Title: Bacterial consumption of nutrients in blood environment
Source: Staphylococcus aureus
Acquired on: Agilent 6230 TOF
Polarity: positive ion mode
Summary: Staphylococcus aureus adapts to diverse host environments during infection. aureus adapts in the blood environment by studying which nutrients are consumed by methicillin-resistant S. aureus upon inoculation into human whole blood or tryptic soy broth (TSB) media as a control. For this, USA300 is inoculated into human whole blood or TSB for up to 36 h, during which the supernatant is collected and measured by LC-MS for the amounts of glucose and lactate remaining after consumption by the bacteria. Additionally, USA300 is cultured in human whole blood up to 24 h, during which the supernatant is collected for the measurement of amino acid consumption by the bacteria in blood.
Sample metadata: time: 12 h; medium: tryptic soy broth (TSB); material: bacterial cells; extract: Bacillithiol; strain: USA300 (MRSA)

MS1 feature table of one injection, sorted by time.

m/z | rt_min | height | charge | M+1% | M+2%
491.325 | 3.50 | 6.0e3 | - | - | -
319.244 | 3.50 | 5.9e3 | - | - | -
325.158 | 3.50 | 5.9e3 | - | - | -
403.216 | 3.50 | 5.6e3 | - | - | -
284.198 | 3.52 | 7.7e3 | - | - | -
371.235 | 3.52 | 7.4e3 | - | - | -
436.231 | 3.54 | 6.7e3 | - | - | -
125.081 | 3.55 | 1.9e4 | - | - | -
413.320 | 3.55 | 1.2e4 | - | - | -
358.224 | 3.55 | 6.6e3 | - | - | -
458.372 | 3.55 | 6.2e3 | - | - | -
769.156 | 3.57 | 3.7e4 | - | - | -
97.038 | 3.57 | 3.0e4 | - | - | -
565.549 | 3.57 | 2.0e4 | 1 | 42 | -
93.046 | 3.57 | 8.7e3 | - | - | -
340.341 | 3.57 | 7.0e3 | - | - | -
501.381 | 3.59 | 7.9e3 | - | - | -
450.269 | 3.59 | 7.1e3 | - | - | -
279.112 | 3.59 | 6.3e3 | - | - | -
738.546 | 3.59 | 6.0e3 | - | - | -
212.153 | 3.60 | 7.4e3 | - | - | -
485.264 | 3.62 | 1.8e4 | - | - | -
235.149 | 3.62 | 1.0e4 | - | - | -
376.197 | 3.62 | 1.0e4 | - | - | -
504.294 | 3.62 | 7.7e3 | - | - | -
425.207 | 3.62 | 6.2e3 | - | - | -
768.161 | 3.64 | 1.7e4 | - | - | -
402.186 | 3.64 | 7.3e3 | - | - | -
487.366 | 3.65 | 2.1e4 | - | - | -
503.278 | 3.65 | 1.5e4 | - | - | -
341.261 | 3.65 | 8.5e3 | - | - | -
226.130 | 3.65 | 5.7e3 | - | - | -
281.092 | 3.67 | 1.5e4 | - | - | -
313.238 | 3.67 | 8.5e3 | - | - | -
458.373 | 3.67 | 6.9e3 | - | - | -
260.165 | 3.67 | 6.3e3 | - | - | -
296.269 | 3.67 | 6.0e3 | - | - | -
759.517 | 3.69 | 2.7e4 | - | - | -
655.035 | 3.69 | 1.4e4 | - | - | -
657.032 | 3.69 | 1.2e4 | - | - | -
744.342 | 3.69 | 1.2e4 | - | - | -
341.264 | 3.69 | 1.0e4 | - | - | -
356.291 | 3.69 | 6.6e3 | - | - | -
455.232 | 3.69 | 5.6e3 | - | - | -
825.570 | 3.70 | 4.9e4 | 1 | 50 | 15
165.111 | 3.70 | 3.1e4 | - | - | -
209.098 | 3.70 | 1.0e4 | - | - | -
424.279 | 3.70 | 6.9e3 | - | - | -
412.162 | 3.72 | 7.8e3 | - | - | -
402.190 | 3.72 | 6.2e3 | - | - | -
669.372 | 3.72 | 5.9e3 | - | - | -
350.333 | 3.74 | 2.1e4 | 1 | 26 | -
457.355 | 3.74 | 1.1e4 | - | - | -
280.171 | 3.74 | 6.5e3 | - | - | -
745.348 | 3.74 | 6.3e3 | - | - | -
451.308 | 3.74 | 5.9e3 | - | - | -
432.290 | 3.74 | 5.9e3 | - | - | -
293.183 | 3.74 | 5.7e3 | - | - | -
700.318 | 3.74 | 5.6e3 | - | - | -
252.118 | 3.75 | 2.6e4 | - | - | -
125.086 | 3.75 | 1.9e4 | - | - | -
430.326 | 3.75 | 6.4e3 | - | - | -
624.343 | 3.77 | 1.5e4 | - | - | -
429.170 | 3.77 | 1.3e4 | - | - | -
531.394 | 3.77 | 1.2e4 | - | - | -
387.142 | 3.77 | 1.1e4 | - | - | -
760.522 | 3.79 | 1.3e4 | 1 | 34 | -
97.030 | 3.79 | 1.1e4 | - | - | -
310.201 | 3.79 | 9.0e3 | - | - | -
715.091 | 3.80 | 1.0e4 | - | - | -
561.406 | 3.80 | 7.2e3 | - | - | -
154.125 | 3.82 | 1.9e4 | - | - | -
273.173 | 3.82 | 8.7e3 | - | - | -
502.282 | 3.82 | 8.6e3 | - | - | -
518.262 | 3.82 | 6.4e3 | - | - | -
486.285 | 3.82 | 6.1e3 | - | - | -
545.404 | 3.82 | 5.6e3 | - | - | -
473.350 | 3.84 | 1.2e4 | - | - | -
575.417 | 3.84 | 9.6e3 | - | - | -
466.268 | 3.84 | 7.9e3 | - | - | -
377.200 | 3.84 | 7.3e3 | - | - | -
416.261 | 3.84 | 6.9e3 | - | - | -
474.319 | 3.84 | 6.7e3 | - | - | -
582.477 | 3.87 | 3.3e4 | 1 | 39 | -
264.011 | 3.87 | 9.7e3 | - | - | -
458.375 | 3.87 | 8.6e3 | - | - | -
381.221 | 3.87 | 7.3e3 | - | - | -
451.271 | 3.87 | 6.4e3 | - | - | -
184.074 | 3.89 | 4.9e4 | - | - | -
264.112 | 3.89 | 1.6e4 | - | - | -
444.343 | 3.89 | 1.2e4 | - | - | -
379.196 | 3.89 | 7.4e3 | - | - | -
206.057 | 3.90 | 3.2e4 | - | - | -
247.095 | 3.90 | 2.1e4 | - | - | -
826.221 | 3.90 | 8.5e3 | - | - | -
429.326 | 3.92 | 1.9e4 | - | - | -
619.442 | 3.92 | 7.9e3 | - | - | -
408.314 | 3.92 | 6.1e3 | - | - | -
334.245 | 3.94 | 2.9e4 | 1 | 27 | -
260.121 | 3.94 | 2.3e4 | - | - | -
437.247 | 3.94 | 1.7e4 | - | - | -
410.405 | 3.94 | 1.4e4 | 1 | 34 | -
327.211 | 3.94 | 6.2e3 | - | - | -
459.301 | 3.95 | 6.8e3 | - | - | -
770.158 | 3.97 | 1.4e4 | - | - | -
432.286 | 3.97 | 9.3e3 | - | - | -
170.152 | 3.99 | 9.0e3 | - | - | -
783.500 | 3.99 | 6.3e3 | - | - | -
677.341 | 3.99 | 6.0e3 | - | - | -
266.162 | 4.00 | 1.6e4 | - | - | -
269.046 | 4.00 | 6.1e3 | - | - | -
103.086 | 4.00 | 5.6e3 | - | - | -
445.276 | 4.02 | 1.4e4 | - | - | -
446.272 | 4.02 | 8.8e3 | - | - | -
356.295 | 4.02 | 7.2e3 | - | - | -
298.068 | 4.02 | 5.6e3 | - | - | -
382.375 | 4.04 | 2.8e4 | - | - | -
450.435 | 4.04 | 6.9e3 | - | - | -
243.143 | 4.05 | 8.6e3 | - | - | -
839.456 | 4.05 | 6.7e3 | - | - | -
324.201 | 4.05 | 6.1e3 | - | - | -
425.205 | 4.05 | 6.1e3 | - | - | -
336.255 | 4.05 | 5.9e3 | - | - | -
310.317 | 4.05 | 5.8e3 | - | - | -
184.090 | 4.07 | 1.5e4 | - | - | -
413.330 | 4.07 | 1.0e4 | - | - | -
210.115 | 4.07 | 8.0e3 | - | - | -
488.363 | 4.07 | 7.5e3 | - | - | -
714.096 | 4.09 | 1.2e4 | - | - | -
310.122 | 4.09 | 6.9e3 | - | - | -
116.063 | 4.09 | 6.1e3 | - | - | -
379.195 | 4.09 | 5.8e3 | - | - | -
304.138 | 4.09 | 5.5e3 | - | - | -
325.231 | 4.10 | 8.8e3 | - | - | -
441.235 | 4.10 | 8.6e3 | - | - | -
767.158 | 4.12 | 4.2e4 | - | - | -
471.288 | 4.12 | 2.2e4 | - | - | -
472.285 | 4.12 | 1.1e4 | - | - | -
358.228 | 4.12 | 6.9e3 | - | - | -
296.141 | 4.14 | 2.1e4 | - | - | -
782.497 | 4.14 | 8.3e3 | - | - | -
388.255 | 4.14 | 6.9e3 | - | - | -
472.339 | 4.14 | 6.2e3 | - | - | -
265.116 | 4.14 | 5.9e3 | - | - | -
163.004 | 4.15 | 2.1e4 | - | - | -
303.130 | 4.15 | 1.6e4 | - | - | -
245.118 | 4.15 | 6.3e3 | - | - | -
297.136 | 4.15 | 6.0e3 | - | - | -
823.220 | 4.17 | 2.3e4 | - | - | -
82.945 | 4.17 | 1.4e4 | - | - | -
469.196 | 4.17 | 6.3e3 | - | - | -
774.535 | 4.17 | 6.1e3 | - | - | -
250.100 | 4.19 | 4.4e4 | - | - | -
80.948 | 4.19 | 4.2e4 | - | - | -
349.186 | 4.19 | 2.6e4 | - | - | -
620.407 | 4.19 | 2.1e4 | 1 | 42 | -
422.405 | 4.19 | 1.7e4 | 1 | 36 | -
712.099 | 4.19 | 1.3e4 | - | - | -
598.424 | 4.19 | 1.1e4 | - | - | -
432.174 | 4.19 | 9.1e3 | - | - | -
276.274 | 4.19 | 9.0e3 | - | - | -
251.110 | 4.19 | 7.9e3 | - | - | -
486.457 | 4.19 | 7.9e3 | - | - | -
430.704 | 4.19 | 5.6e3 | - | - | -
440.231 | 4.20 | 2.5e4 | 1 | 39 | -
90.090 | 4.20 | 1.1e4 | - | - | -
134.075 | 4.20 | 6.4e3 | - | - | -
227.137 | 4.20 | 6.1e3 | - | - | -
379.198 | 4.20 | 5.5e3 | - | - | -
355.234 | 4.22 | 8.2e3 | - | - | -
488.279 | 4.22 | 7.7e3 | - | - | -
486.290 | 4.22 | 6.3e3 | - | - | -
333.180 | 4.22 | 5.9e3 | - | - | -
711.097 | 4.24 | 3.8e4 | - | - | -
781.499 | 4.24 | 1.7e4 | - | - | -
148.098 | 4.24 | 7.4e3 | - | - | -
372.249 | 4.24 | 6.1e3 | - | - | -
121.974 | 4.25 | 1.5e4 | - | - | -
113.106 | 4.25 | 9.2e3 | - | - | -
377.209 | 4.25 | 7.1e3 | - | - | -
466.327 | 4.25 | 6.3e3 | - | - | -
302.290 | 4.25 | 6.2e3 | - | - | -
272.265 | 4.27 | 1.7e4 | - | - | -
116.119 | 4.27 | 1.2e4 | - | - | -
589.439 | 4.27 | 6.7e3 | - | - | -
488.370 | 4.27 | 6.6e3 | - | - | -
527.856 | 4.27 | 5.8e3 | - | - | -
460.302 | 4.27 | 5.8e3 | - | - | -
512.417 | 4.27 | 5.6e3 | - | - | -
612.488 | 4.29 | 2.9e4 | 1 | 44 | -
242.290 | 4.29 | 1.7e4 | - | - | -
87.055 | 4.29 | 1.1e4 | - | - | -
182.018 | 4.29 | 9.8e3 | - | - | -
394.235 | 4.29 | 5.8e3 | - | - | -
370.226 | 4.30 | 2.9e4 | - | - | -
172.131 | 4.30 | 1.4e4 | - | - | -
69.044 | 4.30 | 1.3e4 | - | - | -
210.119 | 4.30 | 9.9e3 | - | - | -
143.072 | 4.30 | 8.5e3 | - | - | -
295.213 | 4.30 | 5.7e3 | - | - | -
265.119 | 4.30 | 5.7e3 | - | - | -
566.533 | 4.30 | 5.7e3 | - | - | -
451.217 | 4.30 | 5.5e3 | - | - | -
517.253 | 4.32 | 3.4e4 | 1 | 28 | -
220.089 | 4.32 | 2.3e4 | - | - | -
397.224 | 4.32 | 7.6e3 | - | - | -
402.178 | 4.32 | 7.1e3 | - | - | -
496.212 | 4.32 | 5.9e3 | - | - | -
206.075 | 4.34 | 1.1e4 | - | - | -
387.152 | 4.34 | 5.7e3 | - | - | -
394.242 | 4.35 | 8.8e3 | - | - | -
969.423 | 4.37 | 1.1e4 | - | - | -
245.123 | 4.37 | 1.1e4 | - | - | -
263.183 | 4.37 | 7.6e3 | - | - | -
580.336 | 4.37 | 7.3e3 | - | - | -
103.088 | 4.37 | 5.9e3 | - | - | -
425.166 | 4.37 | 5.5e3 | - | - | -
584.458 | 4.39 | 4.5e4 | 1 | 40 | 13
262.137 | 4.39 | 1.6e4 | - | - | -
481.272 | 4.39 | 1.6e4 | - | - | -
386.168 | 4.39 | 1.5e4 | - | - | -
464.201 | 4.39 | 1.3e4 | - | - | -
371.234 | 4.39 | 8.8e3 | - | - | -
242.137 | 4.39 | 8.0e3 | - | - | -
283.134 | 4.40 | 2.3e4 | - | - | -
480.175 | 4.40 | 2.3e4 | 1 | 26 | -
323.161 | 4.40 | 8.7e3 | - | - | -
377.208 | 4.40 | 8.2e3 | - | - | -
488.366 | 4.40 | 7.0e3 | - | - | -
646.232 | 4.40 | 6.8e3 | - | - | -
436.221 | 4.40 | 6.4e3 | - | - | -
630.301 | 4.42 | 1.0e4 | - | - | -
465.259 | 4.42 | 8.4e3 | - | - | -
470.376 | 4.42 | 6.9e3 | - | - | -
356.146 | 4.44 | 1.5e4 | - | - | -
339.132 | 4.44 | 1.4e4 | - | - | -
526.438 | 4.44 | 1.0e4 | - | - | -
311.347 | 4.44 | 6.7e3 | - | - | -
274.259 | 4.45 | 6.3e3 | - | - | -
337.129 | 4.45 | 5.5e3 | - | - | -
220.175 | 4.47 | 1.9e4 | - | - | -
206.071 | 4.47 | 1.1e4 | - | - | -
957.347 | 4.47 | 1.1e4 | - | - | -
747.504 | 4.47 | 6.3e3 | - | - | -
605.147 | 4.49 | 8.2e3 | - | - | -
284.333 | 4.49 | 6.1e3 | - | - | -
132.053 | 4.50 | 7.0e3 | - | - | -
355.235 | 4.50 | 7.0e3 | - | - | -
397.218 | 4.50 | 6.8e3 | - | - | -
425.203 | 4.50 | 6.3e3 | - | - | -
148.133 | 4.52 | 9.4e3 | - | - | -
580.350 | 4.52 | 7.6e3 | - | - | -
270.322 | 4.54 | 2.1e4 | - | - | -
466.431 | 4.54 | 1.6e4 | 1 | 34 | -
136.129 | 4.54 | 1.1e4 | - | - | -
165.001 | 4.54 | 7.8e3 | - | - | -
359.990 | 4.54 | 7.0e3 | - | - | -
387.145 | 4.54 | 5.9e3 | - | - | -
217.110 | 4.55 | 3.4e4 | - | - | -
155.069 | 4.55 | 2.2e4 | - | - | -
318.245 | 4.55 | 7.4e3 | - | - | -
371.237 | 4.55 | 7.2e3 | - | - | -
327.215 | 4.55 | 6.2e3 | - | - | -
388.262 | 4.55 | 5.8e3 | - | - | -
148.044 | 4.55 | 5.8e3 | - | - | -
261.136 | 4.57 | 3.5e4 | - | - | -
305.165 | 4.57 | 3.5e4 | - | - | -
180.020 | 4.57 | 2.9e4 | - | - | -
144.173 | 4.57 | 9.2e3 | - | - | -
322.242 | 4.57 | 8.8e3 | - | - | -
510.290 | 4.57 | 7.3e3 | - | - | -
260.247 | 4.57 | 5.9e3 | - | - | -
440.221 | 4.59 | 3.7e4 | 1 | 40 | 12
298.353 | 4.59 | 2.5e4 | 1 | 28 | -
397.223 | 4.59 | 7.3e3 | - | - | -
381.226 | 4.59 | 6.8e3 | - | - | -
408.194 | 4.59 | 6.7e3 | - | - | -
689.501 | 4.59 | 5.8e3 | - | - | -
110.058 | 4.62 | 2.6e4 | - | - | -
355.288 | 4.64 | 3.5e4 | - | - | -
138.991 | 4.64 | 1.1e4 | - | - | -
356.357 | 4.64 | 8.5e3 | - | - | -
580.339 | 4.64 | 6.5e3 | - | - | -
130.091 | 4.64 | 6.0e3 | - | - | -
138.054 | 4.65 | 3.4e4 | - | - | -
127.074 | 4.65 | 1.8e4 | - | - | -
512.472 | 4.65 | 1.7e4 | 1 | 40 | -
413.329 | 4.65 | 1.1e4 | - | - | -
310.317 | 4.69 | 7.9e3 | - | - | -
377.204 | 4.69 | 7.5e3 | - | - | -
123.972 | 4.70 | 5.9e3 | - | - | -
360.985 | 4.72 | 2.7e4 | - | - | -
169.087 | 4.72 | 2.4e4 | - | - | -
400.013 | 4.72 | 7.2e3 | - | - | -
417.047 | 4.74 | 4.3e4 | - | - | -
106.083 | 4.74 | 3.4e4 | - | - | -
412.382 | 4.74 | 1.3e4 | - | - | -
376.293 | 4.74 | 9.8e3 | - | - | -
196.101 | 4.75 | 1.0e4 | - | - | -
479.319 | 4.75 | 8.8e3 | - | - | -
958.349 | 4.75 | 8.1e3 | - | - | -
283.149 | 4.75 | 7.1e3 | - | - | -
371.227 | 4.75 | 6.1e3 | - | - | -
388.257 | 4.75 | 5.9e3 | - | - | -
525.291 | 4.77 | 1.4e4 | - | - | -
146.982 | 4.77 | 1.1e4 | - | - | -
151.131 | 4.77 | 8.4e3 | - | - | -
250.184 | 4.77 | 8.0e3 | - | - | -
563.262 | 4.77 | 7.9e3 | - | - | -
190.049 | 4.79 | 4.5e4 | - | - | -
472.297 | 4.79 | 3.9e4 | - | - | -
108.042 | 4.79 | 3.5e4 | - | - | -
173.081 | 4.79 | 3.0e4 | - | - | -
484.442 | 4.79 | 2.6e4 | 1 | 37 | -
418.050 | 4.79 | 9.1e3 | - | - | -
263.190 | 4.79 | 7.1e3 | - | - | -
371.321 | 4.79 | 6.8e3 | - | - | -
494.280 | 4.80 | 1.2e4 | - | - | -
473.328 | 4.80 | 1.1e4 | - | - | -
197.036 | 4.80 | 1.0e4 | - | - | -
386.303 | 4.80 | 7.6e3 | - | - | -
549.085 | 4.82 | 2.7e4 | 1 | 21 | 19
508.225 | 4.82 | 1.5e4 | - | - | -
318.244 | 4.82 | 7.4e3 | - | - | -
216.928 | 4.82 | 7.0e3 | - | - | -
245.134 | 4.82 | 6.9e3 | - | - | -
213.121 | 4.82 | 5.6e3 | - | - | -
330.342 | 4.84 | 1.7e4 | - | - | -
407.339 | 4.84 | 8.2e3 | - | - | -
199.128 | 4.84 | 7.6e3 | - | - | -
244.268 | 4.84 | 7.0e3 | - | - | -
319.248 | 4.84 | 5.7e3 | - | - | -
416.052 | 4.85 | 1.4e4 | - | - | -
522.320 | 4.85 | 5.9e3 | - | - | -
187.095 | 4.85 | 5.7e3 | - | - | -
312.116 | 4.87 | 3.5e4 | 1 | 22 | -
97.021 | 4.87 | 1.2e4 | - | - | -
116.117 | 4.87 | 1.0e4 | - | - | -
408.323 | 4.87 | 7.8e3 | - | - | -
365.188 | 4.87 | 6.9e3 | - | - | -
685.438 | 4.87 | 6.4e3 | - | - | -
320.258 | 4.87 | 6.0e3 | - | - | -
360.330 | 4.87 | 5.8e3 | - | - | -
129.048 | 4.87 | 5.8e3 | - | - | -
260.170 | 4.87 | 5.6e3 | - | - | -
536.292 | 4.89 | 1.0e4 | - | - | -
340.258 | 4.89 | 7.6e3 | - | - | -
384.352 | 4.89 | 6.5e3 | - | - | -
208.089 | 4.89 | 6.1e3 | - | - | -
423.233 | 4.89 | 6.1e3 | - | - | -
141.088 | 4.90 | 2.8e4 | - | - | -
182.122 | 4.90 | 2.2e4 | - | - | -
472.115 | 4.90 | 7.4e3 | - | - | -
337.128 | 4.90 | 6.0e3 | - | - | -
144.984 | 4.92 | 2.2e4 | - | - | -
284.336 | 4.92 | 1.1e4 | - | - | -
142.094 | 4.92 | 1.0e4 | - | - | -
247.223 | 4.92 | 9.2e3 | - | - | -
320.211 | 4.92 | 8.1e3 | - | - | -
419.045 | 4.92 | 8.1e3 | - | - | -
425.194 | 4.92 | 7.9e3 | - | - | -
532.292 | 4.92 | 7.0e3 | - | - | -
327.210 | 4.92 | 6.5e3 | - | - | -
200.241 | 4.94 | 1.4e4 | - | - | -
99.041 | 4.94 | 9.3e3 | - | - | -
340.251 | 4.94 | 7.3e3 | - | - | -
402.358 | 4.94 | 6.8e3 | - | - | -
381.140 | 4.94 | 6.8e3 | - | - | -
377.209 | 4.94 | 6.4e3 | - | - | -
202.221 | 4.95 | 4.9e4 | 1 | 14 | -
358.987 | 4.95 | 4.0e4 | - | - | -
412.154 | 4.95 | 1.7e4 | - | - | -
341.266 | 4.95 | 1.4e4 | - | - | -
372.253 | 4.95 | 1.3e4 | - | - | -
431.175 | 4.95 | 5.5e3 | - | - | -
302.312 | 4.97 | 3.1e4 | 1 | 22 | -
393.216 | 4.97 | 1.4e4 | - | - | -
358.241 | 4.97 | 1.3e4 | - | - | -
520.348 | 4.97 | 1.0e4 | - | - | -
344.232 | 4.97 | 9.6e3 | - | - | -
242.136 | 4.97 | 8.8e3 | - | - | -
396.333 | 4.97 | 8.8e3 | - | - | -
394.246 | 4.97 | 8.4e3 | - | - | -
743.479 | 4.97 | 6.1e3 | - | - | -
280.145 | 4.97 | 6.0e3 | - | - | -
397.220 | 4.97 | 5.8e3 | - | - | -
87.091 | 4.99 | 2.2e4 | - | - | -
111.044 | 4.99 | 1.6e4 | - | - | -
133.131 | 4.99 | 1.2e4 | - | - | -
295.214 | 4.99 | 6.6e3 | - | - | -
185.118 | 5.00 | 1.9e4 | - | - | -
574.292 | 5.00 | 1.7e4 | 1 | 39 | -
103.130 | 5.00 | 1.7e4 | - | - | -
247.103 | 5.00 | 1.4e4 | - | - | -
598.377 | 5.00 | 1.2e4 | 1 | 38 | -
314.238 | 5.00 | 1.2e4 | - | - | -
184.097 | 5.00 | 8.2e3 | - | - | -
456.076 | 5.00 | 7.5e3 | - | - | -
150.129 | 5.02 | 3.8e4 | - | - | -
230.253 | 5.02 | 2.0e4 | - | - | -
